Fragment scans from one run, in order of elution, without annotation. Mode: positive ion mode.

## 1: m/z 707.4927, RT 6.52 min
(707.4918,999);
(707.3013,6)

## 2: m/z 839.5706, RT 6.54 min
(839.5710,999);
(837.4910,7);
(836.6211,15);
(835.6143,19);
(818.5996,5);
(133.0862,8)

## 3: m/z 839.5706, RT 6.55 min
(839.5702,999);
(837.6310,7);
(836.6187,15);
(835.6189,27);
(343.2177,5);
(133.0849,6)

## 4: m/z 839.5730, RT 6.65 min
(839.5706,999);
(837.6368,7);
(836.6163,14);
(835.6133,24);
(835.5610,7);
(445.2320,8);
(413.2910,7);
(375.1987,6);
(89.0578,6)

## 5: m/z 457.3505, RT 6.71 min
(457.3484,999);
(455.3439,44);
(454.3013,28);
(439.3235,38);
(437.5195,28);
(351.7025,18);
(339.1946,18);
(321.2829,19);
(288.9509,21);
(254.1476,22);
(239.1027,18);
(221.1290,23);
(199.0834,29);
(190.9995,21);
(138.1352,18);
(128.1230,25);
(121.0690,16);
(102.0674,20)

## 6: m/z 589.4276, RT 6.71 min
(589.4259,999);
(587.4188,41);
(584.5171,17);
(568.8640,16);
(558.3597,17);
(556.0616,15);
(553.4209,14);
(532.3832,16);
(531.3912,44);
(521.3006,14);
(413.3083,13);
(293.2064,14);
(270.3144,14);
(260.1577,16);
(227.1476,13);
(181.0037,13);
(173.0965,13);
(172.0059,16)

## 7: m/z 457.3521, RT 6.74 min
(457.3511,999);
(455.4694,19);
(455.3476,112);
(416.4077,19);
(405.3365,20);
(368.8361,19);
(266.2224,16);
(247.1686,28);
(233.1499,29);
(229.1609,62);
(207.1733,82);
(199.1206,22);
(189.1605,23);
(147.1140,16);
(139.0750,20);
(134.0873,16);
(117.0920,18);
(85.1013,18)

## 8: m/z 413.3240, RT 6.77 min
(413.3230,999);
(411.3627,20);
(411.3409,14);
(395.3699,13);
(349.7706,16);
(311.2475,17);
(307.1782,13);
(299.9143,14);
(279.0283,14);
(255.2094,19);
(181.1210,13);
(177.1349,12);
(161.0952,12);
(119.0728,14);
(109.1087,16);
(107.1394,22);
(105.0679,17);
(95.0807,12)

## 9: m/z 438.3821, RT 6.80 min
(438.3877,107);
(422.3549,197);
(421.3516,999);
(421.2836,35);
(361.3177,31);
(319.2162,37);
(271.2604,67);
(240.1481,45);
(239.1484,339);
(221.1329,40);
(193.1602,33);
(177.1094,54);
(149.1334,53);
(145.1014,34);
(141.1673,48);
(133.0858,175);
(127.1493,36);
(89.0587,213)

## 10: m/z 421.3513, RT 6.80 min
(421.3560,696);
(419.2947,105);
(419.2694,99);
(355.2784,122);
(333.2907,101);
(319.2311,84);
(271.2648,84);
(240.1537,101);
(239.1470,581);
(195.1219,101);
(183.2120,105);
(180.9875,66);
(177.1104,179);
(151.0971,103);
(133.0854,999);
(99.1112,68);
(89.0596,694);
(85.1003,319)

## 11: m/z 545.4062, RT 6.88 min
(545.4014,999);
(543.3699,30);
(543.3391,20);
(527.3654,21);
(514.7218,12);
(505.3574,17);
(439.2574,13);
(414.7572,14);
(337.1064,45);
(331.2292,15);
(233.0732,20);
(232.0819,14);
(227.1271,18);
(169.1133,14);
(155.1074,15);
(117.9481,12);
(91.0635,14);
(83.0852,23)

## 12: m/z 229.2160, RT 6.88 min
(229.2193,999);
(227.1270,68);
(212.1296,60);
(151.1020,57);
(146.9575,54);
(135.1132,66);
(135.0796,63);
(129.0945,91);
(128.1124,57);
(127.1012,91);
(117.0898,74);
(114.9710,54);
(111.1183,54);
(109.0990,74);
(103.0750,197);
(89.0619,88);
(83.0852,94)

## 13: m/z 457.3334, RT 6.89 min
(439.3178,689);
(401.2146,569);
(373.2831,620);
(327.1877,569);
(305.3024,999);
(275.2737,603);
(240.2048,500);
(211.1165,603);
(193.0640,517);
(188.1009,534);
(173.0220,517);
(153.0562,775);
(149.1274,655);
(127.1474,551);
(119.0741,517);
(107.0857,758);
(82.9218,569);
(81.0703,483)

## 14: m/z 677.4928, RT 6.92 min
(675.4525,238);
(675.3903,78);
(674.5081,92);
(620.3943,112);
(619.3885,276);
(614.3979,82);
(520.3648,78);
(495.5724,90);
(470.3301,85);
(450.9671,82);
(371.2551,107);
(366.1394,126);
(365.1327,999);
(338.1058,184);
(337.1049,480);
(334.8382,121);
(249.1084,75);
(138.0331,75)

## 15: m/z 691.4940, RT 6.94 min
(691.4913,999);
(689.4832,126);
(689.3470,123);
(688.3986,102);
(520.3436,137);
(504.2393,79);
(411.3617,105);
(293.1853,82);
(280.9107,88);
(276.9219,108);
(264.9164,96);
(261.0974,79);
(239.2012,93);
(201.0947,91);
(186.9101,93);
(164.9328,76);
(152.0648,93);
(90.9762,131)

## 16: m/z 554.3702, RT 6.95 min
(554.3712,999);
(551.6301,33);
(551.3779,41);
(537.4279,34);
(535.4163,43);
(531.2253,39);
(439.2523,40);
(428.2382,30);
(355.2854,39);
(273.1885,33);
(243.1563,43);
(239.1441,68);
(215.1386,43);
(191.1080,40);
(133.0692,42);
(123.0949,35);
(117.0899,77);
(101.0168,33)

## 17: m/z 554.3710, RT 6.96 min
(554.3752,999);
(552.4704,40);
(552.3911,36);
(551.3842,22);
(551.2576,27);
(488.8607,21);
(421.3580,28);
(316.1813,23);
(283.1727,22);
(243.2955,35);
(215.1231,23);
(205.2030,32);
(191.0475,22);
(164.9255,21);
(157.1039,24);
(127.0751,24);
(117.0908,47);
(115.0753,22)

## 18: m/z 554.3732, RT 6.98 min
(554.3720,999);
(552.4069,42);
(552.3625,36);
(551.9072,35);
(551.3214,44);
(551.2495,26);
(546.9414,38);
(522.4450,29);
(445.3709,33);
(366.2075,27);
(307.8415,28);
(293.1361,26);
(273.1913,31);
(182.9726,26);
(136.0715,33);
(135.0020,26);
(121.0668,26);
(103.0390,26)

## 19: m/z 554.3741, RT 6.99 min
(554.3727,999);
(551.2814,27);
(548.8148,27);
(506.7735,27);
(478.1248,22);
(447.2988,40);
(371.2623,25);
(346.9734,22);
(265.2675,21);
(244.1688,21);
(235.1234,25);
(233.1689,26);
(211.1163,25);
(186.1263,37);
(175.1328,74);
(157.1042,30);
(141.1267,23);
(81.0323,22)

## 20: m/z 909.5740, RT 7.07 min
(909.5778,999);
(905.6176,63);
(875.1790,46);
(871.5091,47);
(865.5695,49);
(864.5732,55);
(863.5587,156);
(838.4325,49);
(806.5323,46);
(805.5261,69);
(805.4653,47);
(565.3258,54);
(441.3262,55);
(365.1288,44);
(302.1110,61);
(267.1549,47);
(183.0619,50);
(133.0875,52)

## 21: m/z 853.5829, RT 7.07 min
(853.5895,999);
(851.5167,101);
(850.6036,61);
(850.4819,63);
(849.6517,145);
(849.5343,77);
(814.9117,57);
(806.5371,50);
(745.7187,75);
(523.2951,50);
(388.2177,45);
(337.0974,49);
(299.1992,77);
(283.0465,56);
(257.1317,45);
(208.1148,47);
(201.0533,44);
(184.9650,56)

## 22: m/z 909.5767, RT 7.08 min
(909.5702,999);
(907.6426,57);
(907.5605,29);
(905.6115,67);
(905.4460,46);
(864.5535,34);
(863.5681,61);
(803.0715,36);
(442.2744,30);
(416.2654,28);
(395.4272,31);
(367.2000,33);
(344.2182,28);
(342.1608,39);
(277.0727,27);
(190.8676,28);
(88.0426,29);
(87.0431,45)

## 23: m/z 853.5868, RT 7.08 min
(853.5881,999);
(851.5411,301);
(850.5335,97);
(836.7756,73);
(831.0596,100);
(807.9970,73);
(675.9794,100);
(601.1019,87);
(536.8070,73);
(510.7939,71);
(505.3201,71);
(453.0302,73);
(417.1872,71);
(338.1016,113);
(275.1700,71);
(237.1881,73);
(227.1795,68);
(158.9602,73)

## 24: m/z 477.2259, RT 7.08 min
(477.2271,249);
(475.2898,320);
(434.3515,74);
(420.2341,82);
(419.2393,285);
(415.2572,82);
(365.1611,87);
(364.1790,125);
(363.1700,439);
(307.1097,491);
(293.1683,102);
(251.0473,999);
(237.1720,99);
(225.8819,76);
(221.1185,63);
(193.0253,67);
(157.1012,61);
(142.9454,65)

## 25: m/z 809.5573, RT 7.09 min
(809.5598,999);
(807.5127,46);
(806.5833,64);
(806.5164,47);
(805.5943,84);
(805.5024,52);
(765.9889,57);
(501.3759,46);
(495.2580,44);
(480.2338,53);
(479.2876,70);
(365.1460,41);
(354.2711,41);
(337.0995,118);
(335.3288,58);
(265.9669,46);
(159.1265,53);
(105.0452,41)

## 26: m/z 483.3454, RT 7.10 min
(483.3432,999);
(481.5536,80);
(481.3530,106);
(481.3073,103);
(481.2642,139);
(480.3645,80);
(463.3469,126);
(444.3179,70);
(411.3210,67);
(347.0561,93);
(291.2313,72);
(240.1526,80);
(207.0992,126);
(186.9061,80);
(173.0793,64);
(163.0480,72);
(149.0976,113);
(133.9356,77)

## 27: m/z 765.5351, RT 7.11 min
(765.5340,999);
(763.5536,24);
(762.5875,45);
(762.4811,34);
(761.5382,26);
(681.0974,29);
(578.3130,23);
(510.9402,27);
(450.3106,86);
(449.3006,174);
(436.3359,28);
(421.2358,35);
(337.1160,37);
(226.9367,22);
(204.9154,24);
(195.1370,39);
(149.1345,26);
(128.9522,26)

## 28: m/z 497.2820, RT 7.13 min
(497.2825,999);
(495.5781,88);
(495.3423,350);
(495.2376,127);
(494.5604,241);
(494.3248,209);
(453.3224,93);
(441.2178,97);
(305.2110,70);
(283.1808,76);
(207.1005,97);
(167.0629,79);
(152.1645,116);
(142.9501,74);
(135.0837,74);
(133.0853,70);
(95.0880,79);
(90.9777,90)

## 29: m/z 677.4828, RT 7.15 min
(677.4816,999);
(674.4273,16);
(609.5076,26);
(523.9007,21);
(366.1414,35);
(365.1346,230);
(355.1896,15);
(338.1093,71);
(337.1071,93);
(337.0449,18);
(313.1687,16);
(210.1619,17);
(165.1006,26);
(163.1479,15);
(135.0030,16);
(131.1596,18);
(124.9413,17);
(121.0631,18)

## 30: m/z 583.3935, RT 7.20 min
(583.3921,999);
(581.3807,45);
(572.4150,26);
(567.4501,59);
(560.0016,20);
(549.4278,25);
(530.9191,20);
(337.0853,18);
(242.2801,17);
(215.1467,24);
(186.1247,24);
(186.0860,20);
(181.1035,23);
(155.0676,21);
(142.9456,19);
(133.0813,28);
(115.0741,18);
(89.0583,33)

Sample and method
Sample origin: Homo sapiens
Acquired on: maXis
Preparation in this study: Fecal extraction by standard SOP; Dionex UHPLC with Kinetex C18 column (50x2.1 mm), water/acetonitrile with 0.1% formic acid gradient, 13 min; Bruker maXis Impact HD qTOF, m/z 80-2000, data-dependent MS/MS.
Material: feces
Study: Danone fermentation study
